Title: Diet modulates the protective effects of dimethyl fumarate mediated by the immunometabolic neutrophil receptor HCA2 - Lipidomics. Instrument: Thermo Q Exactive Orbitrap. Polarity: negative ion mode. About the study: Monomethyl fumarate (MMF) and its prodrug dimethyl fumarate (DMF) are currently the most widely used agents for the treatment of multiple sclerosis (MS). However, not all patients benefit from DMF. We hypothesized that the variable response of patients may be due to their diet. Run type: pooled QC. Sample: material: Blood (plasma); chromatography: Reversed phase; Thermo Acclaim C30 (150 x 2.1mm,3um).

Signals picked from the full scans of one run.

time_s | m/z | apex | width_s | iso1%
629 | 1775.1474 | 4.7e5 | 24 | -
629 | 892.5358 | 4.0e5 | 10 | -
629 | 792.5776 | 3.7e5 | 14 | -
629 | 1656.1449 | 2.9e5 | 27 | -
629 | 1549.1641 | 2.5e5 | 18 | -
629 | 2439.7114 | 2.0e5 | 26 | -
629 | 1009.5476 | 1.7e5 | 18 | -
633 | 1535.1746 | 6.3e5 | 14 | 104
633 | 1586.1313 | 3.6e5 | 26 | -
633 | 1574.1687 | 3.1e5 | 14 | -
633 | 2465.7329 | 2.9e5 | 41 | 152
633 | 2347.7205 | 2.5e5 | 21 | 119
633 | 1646.1510 | 2.2e5 | 18 | -
633 | 1703.1401 | 1.8e5 | 24 | -
633 | 2409.7119 | 1.7e5 | 22 | -
637 | 2460.6978 | 7.0e5 | 15 | 79
637 | 1578.1668 | 6.1e5 | 15 | -
637 | 1647.1472 | 4.9e5 | 18 | 92
637 | 1554.1227 | 3.8e5 | 14 | -
637 | 2407.7154 | 2.9e5 | 25 | -
637 | 1603.1673 | 2.5e5 | 21 | 94
637 | 1769.1195 | 2.3e5 | 15 | -
637 | 2368.7203 | 1.7e5 | 15 | -
641 | 740.5251 | 5.5e5 | 18 | 44
641 | 804.7002 | 5.2e5 | 14 | -
641 | 750.5445 | 5.2e5 | 14 | -
641 | 1018.4934 | 4.8e5 | 18 | -
641 | 821.5657 | 4.6e5 | 18 | 40
641 | 886.5808 | 4.5e5 | 14 | -
641 | 281.2485 | 3.5e5 | 14 | -
641 | 1582.1468 | 2.7e5 | 15 | -
644 | 2417.7228 | 7.4e5 | 14 | 156
644 | 1726.1383 | 4.9e5 | 11 | -
648 | 2467.7304 | 4.8e5 | 28 | 123
648 | 1750.1466 | 3.5e5 | 20 | 117
648 | 2441.7196 | 3.4e5 | 25 | 167
648 | 767.6092 | 2.2e5 | 16 | -
651 | 1810.1143 | 7.2e5 | 16 | 87
651 | 1600.1298 | 6.0e5 | 12 | 93
651 | 1014.5350 | 5.3e5 | 16 | 55
651 | 1610.1354 | 3.8e5 | 12 | -
651 | 808.5510 | 3.6e5 | 20 | 68
651 | 854.7511 | 3.4e5 | 16 | -
651 | 1648.1869 | 3.2e5 | 12 | 81
651 | 1689.1889 | 2.4e5 | 12 | -
651 | 1628.1819 | 2.2e5 | 27 | -
651 | 1652.1911 | 1.5e5 | 12 | -
651 | 821.5942 | 1.4e5 | 23 | -
651 | 2463.7446 | 1.4e5 | 23 | -
654 | 1678.2030 | 6.6e5 | 12 | 109
654 | 795.5179 | 5.3e5 | 16 | 55
654 | 2517.7567 | 4.5e5 | 16 | 153
654 | 274.9807 | 3.6e5 | 12 | -
654 | 2499.7732 | 3.2e5 | 12 | 93
654 | 275.0921 | 3.0e5 | 12 | -
654 | 896.6030 | 2.7e5 | 13 | 54
654 | 1681.1820 | 2.2e5 | 12 | -
654 | 701.5318 | 2.1e5 | 13 | -
654 | 741.5906 | 2.0e5 | 33 | -
654 | 416.2986 | 1.3e5 | 12 | -
657 | 936.5977 | 5.4e5 | 16 | 57
657 | 1656.1546 | 3.1e5 | 12 | 72
657 | 1153.5872 | 1.8e5 | 13 | 84
660 | 814.5960 | 5.9e5 | 16 | -
660 | 1068.5108 | 5.4e5 | 9 | -
660 | 2609.7337 | 4.9e5 | 13 | 182
660 | 1868.1436 | 3.4e5 | 13 | 118
660 | 1879.1028 | 2.9e5 | 13 | -
664 | 1776.1531 | 7.1e5 | 20 | 114
664 | 2494.7479 | 6.4e5 | 17 | 92
664 | 1765.1322 | 4.7e5 | 23 | -
664 | 2561.7296 | 2.5e5 | 32 | -
667 | 901.5916 | 5.1e5 | 35 | -
667 | 2527.7211 | 2.0e5 | 19 | -
667 | 2550.7104 | 2.0e5 | 19 | -
667 | 2487.7593 | 1.6e5 | 26 | -
667 | 2444.7490 | 1.5e5 | 29 | -
670 | 267.0920 | 7.2e5 | 13 | -
670 | 266.8691 | 6.2e5 | 13 | 59
670 | 774.5452 | 5.5e5 | 20 | -
670 | 1606.1584 | 5.4e5 | 19 | 88
670 | 991.5474 | 5.0e5 | 13 | -
670 | 2461.7371 | 4.9e5 | 13 | -
670 | 1639.2387 | 3.1e5 | 19 | -
670 | 404.0472 | 3.0e5 | 13 | 59
670 | 2416.7851 | 3.0e5 | 13 | 81
670 | 279.2325 | 3.0e5 | 23 | -
670 | 2375.7499 | 2.8e5 | 19 | 209
670 | 266.9720 | 2.7e5 | 13 | -
670 | 860.6043 | 2.0e5 | 19 | -
670 | 2393.7450 | 1.9e5 | 16 | -
670 | 266.8607 | 1.7e5 | 16 | -
670 | 267.3144 | 1.5e5 | 13 | -
674 | 847.5833 | 6.8e5 | 25 | 44
674 | 584.5254 | 4.8e5 | 13 | -
674 | 1660.2054 | 3.7e5 | 16 | 125
674 | 404.2982 | 3.4e5 | 13 | -
674 | 838.5562 | 2.7e5 | 25 | -
674 | 267.0836 | 2.0e5 | 16 | -
674 | 274.5341 | 1.6e5 | 13 | -
